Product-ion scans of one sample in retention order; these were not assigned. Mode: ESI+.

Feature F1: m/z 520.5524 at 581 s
peak_mz	int
502.293	100
184.049	41
503.287	37
253.122	23
255.140	15
313.073	7
254.107	7
504.244	7
215.199	5
237.020	4

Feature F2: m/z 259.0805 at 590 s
peak_mz	int
173.982	100
230.208	31
240.010	28
235.787	16
123.141	10
239.046	10
141.053	10
187.046	9
233.759	9
240.234	8

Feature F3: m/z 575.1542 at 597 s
peak_mz	int
305.108	100
235.088	66
343.090	55
471.167	39
327.151	36
457.094	35
387.076	35
455.319	34
285.173	31
345.098	24

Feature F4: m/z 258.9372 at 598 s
peak_mz	int
230.277	100
173.947	61
240.165	51
215.121	40
239.200	13
233.859	11
241.138	10
235.770	9
196.997	7
213.009	7

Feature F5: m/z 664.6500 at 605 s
peak_mz	int
647.320	100
648.340	22
277.200	16
607.376	11
551.217	9
654.741	5
321.272	5
535.231	5
646.587	5
544.380	4

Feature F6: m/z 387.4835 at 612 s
peak_mz	int
369.212	100
370.273	35
295.129	14
247.180	13
371.190	13
351.271	11
233.141	6
315.200	5
173.151	5
135.118	4

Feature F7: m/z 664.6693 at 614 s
peak_mz	int
647.317	100
607.288	83
551.283	59
543.391	46
608.288	34
648.320	30
544.349	25
552.268	23
495.244	15
277.208	13

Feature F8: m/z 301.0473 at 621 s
peak_mz	int
244.975	100
283.129	58
271.161	36
281.286	35
241.087	35
284.085	30
188.887	26
282.305	25
170.968	25
282.082	24

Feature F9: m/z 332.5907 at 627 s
peak_mz	int
240.237	100
241.242	12
271.216	11
253.155	3
313.359	3
313.155	3
296.277	2
189.159	2

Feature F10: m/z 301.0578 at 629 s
peak_mz	int
283.225	100
282.204	96
281.179	77
299.046	52
283.893	42
275.783	40
270.259	31
125.147	24
169.156	24
166.084	24

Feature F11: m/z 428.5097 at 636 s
peak_mz	int
309.273	100
239.139	55
310.281	23
240.131	12
409.281	11
283.271	8
411.086	7
221.109	7
410.181	6
311.250	4

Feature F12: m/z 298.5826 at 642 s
peak_mz	int
265.776	100
280.190	75
279.249	53
282.054	49
271.303	41
185.963	37
253.241	27
281.147	24
168.028	23
275.809	20

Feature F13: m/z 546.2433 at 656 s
peak_mz	int
529.272	100
377.319	24
530.275	22
403.224	11
378.266	9
335.211	8
393.237	5
291.199	5
411.285	4
528.620	4

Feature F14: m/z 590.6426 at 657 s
peak_mz	int
573.324	100
574.314	28
291.193	14
447.238	8
575.362	4
575.019	4
448.206	4
335.090	4
255.101	4
235.181	3

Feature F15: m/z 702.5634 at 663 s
peak_mz	int
685.388	100
686.389	19
503.242	16
315.146	9
682.405	9
684.610	6
353.106	6
683.772	5
270.993	5
271.221	5

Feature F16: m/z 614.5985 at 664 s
peak_mz	int
597.336	100
415.214	22
598.326	20
315.227	9
221.061	6
416.224	4
271.133	4
596.441	4
553.360	3
177.034	3

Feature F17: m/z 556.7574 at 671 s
peak_mz	int
539.305	100
540.320	25
371.184	18
301.125	6
541.289	5
257.238	4
451.377	4
265.117	3
177.055	3
221.132	3

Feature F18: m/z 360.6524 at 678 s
peak_mz	int
268.266	100
341.363	22
258.996	9
342.252	4
340.879	4
270.170	3
338.763	3
196.905	2
239.045	2
316.120	2

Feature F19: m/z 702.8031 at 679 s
peak_mz	int
685.386	100
686.359	20
503.258	14
315.156	6
221.099	5
309.133	4
265.097	4
397.137	3
271.053	3
641.373	3

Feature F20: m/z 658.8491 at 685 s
peak_mz	int
641.387	100
459.218	24
642.390	18
315.213	8
221.048	5
415.222	5
597.392	5
460.212	5
309.200	4
553.394	4

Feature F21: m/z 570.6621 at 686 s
peak_mz	int
553.362	100
554.345	29
371.189	23
315.085	6
465.333	4
353.150	3
221.140	3
509.386	3
327.211	3
271.085	3

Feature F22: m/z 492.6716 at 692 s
peak_mz	int
483.821	100
484.254	47
392.660	14
484.761	8
384.229	6
393.208	5
384.731	4
271.133	3
199.193	2

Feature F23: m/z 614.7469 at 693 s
peak_mz	int
597.321	100
415.217	62
598.295	20
416.229	13
315.203	9
371.157	7
271.183	6
221.110	6
327.165	6
309.167	5

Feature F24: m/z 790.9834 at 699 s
peak_mz	int
773.450	100
774.472	25
591.245	25
265.168	8
271.148	6
283.088	6
685.413	5
221.070	4
355.205	3
484.973	3

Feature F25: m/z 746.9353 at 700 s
peak_mz	int
729.430	100
730.408	19
547.227	14
271.210	8
315.209	8
730.092	6
309.128	5
641.411	4
728.660	4
441.223	4

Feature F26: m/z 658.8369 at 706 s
peak_mz	int
641.336	100
459.262	25
642.387	19
270.981	7
315.242	7
314.987	6
553.291	6
597.351	4
283.194	4
272.176	4

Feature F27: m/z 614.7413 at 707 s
peak_mz	int
597.349	100
415.195	19
598.289	18
315.213	10
271.042	6
416.195	6
509.355	5
265.127	4
221.102	4
553.374	3

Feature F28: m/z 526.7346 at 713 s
peak_mz	int
509.349	100
510.272	25
327.182	16
271.173	4
511.313	4
315.298	4
315.041	4
328.199	4
465.412	2
421.340	2

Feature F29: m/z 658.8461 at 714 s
peak_mz	int
641.358	100
642.406	25
459.210	18
315.209	8
309.164	7
460.333	6
640.874	6
553.285	6
265.139	5
271.091	4

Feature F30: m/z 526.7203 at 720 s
peak_mz	int
509.355	100
510.301	27
327.178	22
315.185	5
511.296	4
328.191	3
220.920	3
294.100	2

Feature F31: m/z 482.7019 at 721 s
peak_mz	int
465.316	100
466.325	28
283.159	10
467.315	4

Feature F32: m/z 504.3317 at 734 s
peak_mz	int
239.138	100
315.197	25
221.159	21
240.111	11
459.233	9
203.062	7
161.132	6
316.196	5
333.171	4
485.231	4

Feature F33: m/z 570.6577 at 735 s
peak_mz	int
553.345	100
371.182	47
554.311	28
552.946	9
283.236	5
552.416	5
177.136	5
353.174	5
372.229	5
555.260	4

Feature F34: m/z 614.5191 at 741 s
peak_mz	int
597.244	100
598.231	34
461.230	17
415.240	12
462.228	9
579.292	6
463.057	3
580.229	2
599.222	2
416.276	2

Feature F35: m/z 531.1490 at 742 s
peak_mz	int
411.111	100
520.711	70
235.110	70
220.195	60
521.326	53
513.269	53
495.391	51
239.197	48
243.085	46
417.214	34

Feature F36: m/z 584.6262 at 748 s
peak_mz	int
567.361	100
371.153	21
568.339	16
285.210	7
284.997	5
177.156	5
566.708	4
327.109	4
329.242	4
523.408	3

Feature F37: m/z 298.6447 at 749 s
peak_mz	int
253.125	100
185.807	77
263.118	69
133.162	59
280.022	50
223.119	42
279.188	42
217.022	40
290.272	38
280.258	29

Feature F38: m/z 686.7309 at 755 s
peak_mz	int
669.424	100
459.233	23
670.377	14
666.623	9
353.123	7
670.110	7
668.497	5
221.064	5
581.328	4
371.126	4

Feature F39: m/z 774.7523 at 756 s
peak_mz	int
757.485	100
547.238	29
758.495	25
309.159	11
298.966	10
758.150	8
221.155	8
493.344	8
343.139	6
265.056	6

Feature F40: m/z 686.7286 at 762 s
peak_mz	int
669.366	100
459.261	28
670.395	23
666.625	13
581.352	9
343.237	7
668.671	7
670.109	6
667.573	6
353.113	5

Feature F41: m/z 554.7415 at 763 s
peak_mz	int
537.356	100
538.344	35
327.178	21
328.173	4
177.013	3
539.187	3
449.393	3
265.034	2
221.054	2
344.175	2

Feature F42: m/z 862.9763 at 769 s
peak_mz	int
845.508	100
846.521	51
635.266	21
299.236	15
343.272	12
353.125	7
802.506	6
757.566	6
493.313	6
844.918	5

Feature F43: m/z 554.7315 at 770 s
peak_mz	int
537.342	100
371.057	45
538.350	23
327.188	18
372.099	15
355.073	11
343.210	7
539.378	5
519.005	4
356.042	4

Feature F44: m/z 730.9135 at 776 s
peak_mz	int
713.427	100
714.396	24
503.232	23
625.399	8
343.246	7
415.246	7
299.119	7
309.136	6
265.149	6
504.213	5

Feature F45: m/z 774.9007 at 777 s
peak_mz	int
757.421	100
758.515	28
547.258	28
343.073	13
669.431	11
309.112	11
548.184	8
713.460	7
353.150	6
441.148	5

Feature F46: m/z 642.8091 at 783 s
peak_mz	int
625.364	100
415.221	24
626.355	24
343.060	7
299.017	6
221.154	6
416.219	5
283.045	3
537.360	3
627.477	3

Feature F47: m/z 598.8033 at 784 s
peak_mz	int
581.351	100
582.353	21
371.207	20
299.195	5
537.364	4
343.231	3
493.304	3
580.692	3
372.160	3
283.160	3

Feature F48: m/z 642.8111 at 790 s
peak_mz	int
625.369	100
415.201	21
626.364	14
624.878	7
537.433	6
416.231	4
343.116	4
581.287	3
627.421	3
177.045	3

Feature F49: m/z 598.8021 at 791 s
peak_mz	int
581.345	100
371.190	26
582.319	23
299.029	7
343.130	7
327.190	5
582.025	5
265.080	4
537.415	4
372.110	3

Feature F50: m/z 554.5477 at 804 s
peak_mz	int
537.349	100
538.379	28
327.202	17
371.208	5
343.205	5
177.131	4
344.331	3
539.150	3
536.405	2
539.317	2

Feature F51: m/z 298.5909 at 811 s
peak_mz	int
250.813	100
279.150	54
252.178	52
191.178	49
175.084	40
252.801	39
244.283	35
243.147	34
213.036	34
255.086	30

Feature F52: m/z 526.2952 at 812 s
peak_mz	int
509.356	100
327.199	83
507.361	51
283.256	35
270.295	30
510.366	21
508.375	17
339.166	17
447.279	14
451.358	12

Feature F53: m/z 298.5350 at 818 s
peak_mz	int
186.899	100
140.178	74
280.174	74
261.273	67
120.084	57
279.122	53
205.084	41
241.115	32
213.178	28
252.925	25

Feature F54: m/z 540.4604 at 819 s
peak_mz	int
311.270	100
256.244	73
327.157	31
284.291	28
522.364	27
523.327	27
521.384	23
283.263	22
312.289	17
257.255	15

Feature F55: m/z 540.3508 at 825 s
peak_mz	int
521.331	100
311.329	77
523.361	62
256.272	61
327.157	56
522.355	55
493.325	55
283.214	42
284.292	38
405.308	26

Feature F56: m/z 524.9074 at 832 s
peak_mz	int
507.385	100
509.340	75
327.182	70
508.341	32
270.269	30
283.258	11
177.050	8
506.247	7
508.811	6
495.396	5

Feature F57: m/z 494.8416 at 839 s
peak_mz	int
270.311	100
477.366	55
479.335	22
478.338	13
283.190	13
298.306	8
242.307	6
268.305	6
477.937	4
459.355	3

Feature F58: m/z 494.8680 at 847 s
peak_mz	int
477.353	100
270.323	37
479.365	33
283.147	30
478.397	18
239.147	6
476.704	6
476.251	6
449.346	6
381.231	4

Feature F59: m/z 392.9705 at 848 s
peak_mz	int
149.036	100
279.074	39
167.007	26
281.116	16
150.010	14
113.113	9
260.150	7
377.288	6
260.768	5
280.045	4

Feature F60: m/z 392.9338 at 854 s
peak_mz	int
149.021	100
279.081	47
166.987	19
375.344	16
113.134	12
150.024	10
195.105	8
260.090	8
251.072	8
280.077	8

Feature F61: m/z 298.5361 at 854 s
peak_mz	int
133.012	100
279.194	89
256.178	42
225.147	36
241.240	34
157.070	30
163.084	28
229.835	21
223.178	19
177.124	16

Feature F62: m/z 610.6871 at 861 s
peak_mz	int
355.012	100
356.019	28
268.975	13
357.048	9
284.990	7
285.953	3
269.980	3
414.961	3
270.929	2
370.976	2

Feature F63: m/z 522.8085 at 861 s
peak_mz	int
298.302	100
270.309	94
507.388	25
271.291	24
299.272	14
505.262	14
373.273	8
430.273	7
512.022	6
311.070	6

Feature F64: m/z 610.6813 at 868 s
peak_mz	int
355.022	100
356.026	32
268.932	12
284.989	8
357.012	7
286.006	4
269.932	3
270.902	3
371.142	3

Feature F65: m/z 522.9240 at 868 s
peak_mz	int
298.311	100
505.277	65
507.378	59
504.238	29
421.350	26
279.277	22
268.325	20
360.803	17
503.451	14
271.217	14

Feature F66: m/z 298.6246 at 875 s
peak_mz	int
281.171	100
252.838	70
279.140	63
251.147	60
220.839	50
262.178	48
168.053	45
196.147	43
243.005	41
179.147	37

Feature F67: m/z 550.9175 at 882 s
peak_mz	int
298.349	100
535.398	24
299.372	19
296.278	8
540.782	3
383.219	2
300.307	2
541.618	2

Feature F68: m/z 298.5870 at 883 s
peak_mz	int
227.053	100
279.214	64
191.090	60
270.269	45
281.071	45
280.233	37
239.115	36
252.990	28
278.772	22
269.990	20

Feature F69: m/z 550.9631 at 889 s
peak_mz	int
535.372	100
298.365	80
299.356	21
283.185	9
296.340	6
532.377	4
300.297	4
465.337	3
534.373	3
534.686	3

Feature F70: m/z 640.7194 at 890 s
peak_mz	int
623.387	100
283.227	40
624.294	19
625.343	15
383.285	13
415.212	12
371.199	12
622.363	11
341.205	10
385.124	9

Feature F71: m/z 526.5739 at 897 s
peak_mz	int
509.324	100
327.158	70
510.286	32
328.110	10
508.390	9
283.180	4
315.222	4
511.238	4
508.775	3
177.089	3

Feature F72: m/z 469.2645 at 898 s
peak_mz	int
451.309	100
283.135	63
452.284	36
450.347	35
175.013	14
449.408	8
453.271	7
327.242	5
284.011	4
204.085	3

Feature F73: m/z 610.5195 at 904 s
peak_mz	int
355.033	100
356.022	25
357.016	11
268.942	11
285.007	10
371.057	5
591.442	4
269.926	4
270.903	4
593.323	3

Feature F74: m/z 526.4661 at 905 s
peak_mz	int
509.341	100
327.164	97
510.303	31
328.156	18
508.348	17
507.363	11
508.857	9
283.235	7
270.257	6
315.284	5

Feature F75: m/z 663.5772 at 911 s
peak_mz	int
607.339	100
551.295	91
552.253	33
495.252	29
283.303	25
608.308	24
496.268	23
489.343	11
269.255	7
405.288	6

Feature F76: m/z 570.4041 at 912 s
peak_mz	int
371.170	100
553.331	86
554.293	30
372.174	24
551.391	14
555.285	8
177.022	7
560.791	7
265.168	7
283.180	7

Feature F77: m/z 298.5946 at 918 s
peak_mz	int
262.772	100
255.304	64
198.988	49
280.845	46
279.176	39
182.053	36
281.089	29
245.240	28
164.990	27
263.126	25

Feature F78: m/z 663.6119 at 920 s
peak_mz	int
607.330	100
551.312	92
552.287	38
495.280	36
608.283	31
496.306	20
553.313	3
607.674	3
497.321	3
551.769	2

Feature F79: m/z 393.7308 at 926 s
peak_mz	int
268.186	100
269.172	40
267.137	19
335.257	12
309.214	7
211.179	7
251.152	6
375.243	6
283.250	6
199.059	5

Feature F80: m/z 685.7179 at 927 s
peak_mz	int
429.128	100
515.324	87
668.348	82
233.142	57
666.475	56
513.281	54
522.303	51
374.948	45
623.490	38
667.287	36

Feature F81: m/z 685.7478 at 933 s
peak_mz	int
429.021	100
640.023	73
354.996	62
667.325	50
428.718	42
300.272	38
579.460	33
651.368	28
429.424	27
298.084	23

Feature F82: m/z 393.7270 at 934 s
peak_mz	int
268.151	100
377.240	71
269.119	28
267.144	19
195.106	17
375.254	16
335.199	13
251.106	10
211.127	9
291.253	6

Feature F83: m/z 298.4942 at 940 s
peak_mz	int
281.020	100
199.053	88
279.082	59
212.270	40
174.930	30
262.053	22
168.960	22
219.116	19
142.022	17
282.241	16

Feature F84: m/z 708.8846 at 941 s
peak_mz	int
663.380	100
664.372	34
607.340	29
608.328	13
587.312	3
551.222	3
552.283	2
609.199	2
553.273	2
692.316	2

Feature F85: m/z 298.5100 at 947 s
peak_mz	int
279.120	100
149.057	51
237.959	43
133.084	40
240.178	34
221.148	32
163.059	31
213.054	29
129.044	28
252.866	24

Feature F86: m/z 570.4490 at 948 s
peak_mz	int
371.176	100
553.335	85
554.311	22
372.225	18
552.328	13
283.169	11
177.075	7
315.175	6
221.012	6
264.993	6

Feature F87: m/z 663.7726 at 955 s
peak_mz	int
607.344	100
551.315	78
552.282	31
608.307	28
495.292	23
496.237	12
553.243	5
497.284	3
551.838	3
543.433	3

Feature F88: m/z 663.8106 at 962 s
peak_mz	int
607.329	100
551.281	77
608.287	38
552.288	32
495.227	24
496.277	21
553.287	6
497.332	6
609.303	5
650.686	4

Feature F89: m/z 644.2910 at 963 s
peak_mz	int
309.262	100
631.889	87
631.580	87
459.233	49
632.352	42
627.478	33
374.326	28
415.255	28
425.772	27
407.187	24

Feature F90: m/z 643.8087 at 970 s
peak_mz	int
459.223	100
309.297	93
627.471	74
625.432	65
307.349	61
626.348	52
631.710	41
233.227	37
625.080	30
599.239	29

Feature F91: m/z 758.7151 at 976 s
peak_mz	int
429.017	100
503.016	84
266.998	45
415.025	44
298.985	41
355.040	37
429.963	30
268.954	22
415.996	18
324.246	16

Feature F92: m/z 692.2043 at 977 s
peak_mz	int
571.352	100
291.176	61
675.502	51
561.356	44
454.271	44
388.058	41
674.222	40
309.157	40
514.836	39
425.312	39

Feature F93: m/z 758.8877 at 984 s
peak_mz	int
429.037	100
502.987	85
298.982	46
414.994	42
430.025	41
355.033	32
266.962	30
324.105	24
504.012	21
268.967	20

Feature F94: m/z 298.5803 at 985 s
peak_mz	int
280.156	100
237.135	97
279.211	60
149.084	59
263.084	57
270.334	47
268.335	44
172.022	41
267.085	39
239.084	36

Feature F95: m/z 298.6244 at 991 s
peak_mz	int
132.906	100
239.272	96
279.053	56
280.694	44
281.148	44
253.073	32
186.959	28
263.269	23
151.179	19
237.083	16

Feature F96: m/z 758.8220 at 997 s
peak_mz	int
429.028	100
503.028	81
414.994	40
298.989	37
266.966	33
430.011	27
355.030	24
324.175	21
503.989	18
268.957	18

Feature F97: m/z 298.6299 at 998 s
peak_mz	int
133.053	100
280.269	92
208.996	87
279.053	63
164.022	63
280.919	54
213.147	53
234.147	53
268.807	48
253.160	39

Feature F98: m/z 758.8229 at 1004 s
peak_mz	int
429.005	100
503.028	86
299.005	45
355.069	43
266.984	41
414.982	40
430.056	29
268.949	27
324.144	26
282.953	24

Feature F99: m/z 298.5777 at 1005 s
peak_mz	int
280.310	100
221.053	92
219.272	90
113.115	65
167.147	59
149.171	52
252.022	50
252.962	48
254.084	43
231.991	41

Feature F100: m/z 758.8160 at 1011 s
peak_mz	int
429.049	100
502.998	74
415.010	52
430.024	38
266.971	33
355.018	25
323.954	25
299.053	25
324.329	24
504.006	21

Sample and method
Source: Fungi
Mass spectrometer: amaZon X
Preparation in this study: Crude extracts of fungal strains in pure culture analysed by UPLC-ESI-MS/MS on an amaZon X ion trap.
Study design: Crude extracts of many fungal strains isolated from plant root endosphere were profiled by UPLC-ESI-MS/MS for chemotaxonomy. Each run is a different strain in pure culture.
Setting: root endosphere isolate
Material: crude extract of pure fungal culture
Method: UPLC-ESI-MS/MS, amaZon X
Project: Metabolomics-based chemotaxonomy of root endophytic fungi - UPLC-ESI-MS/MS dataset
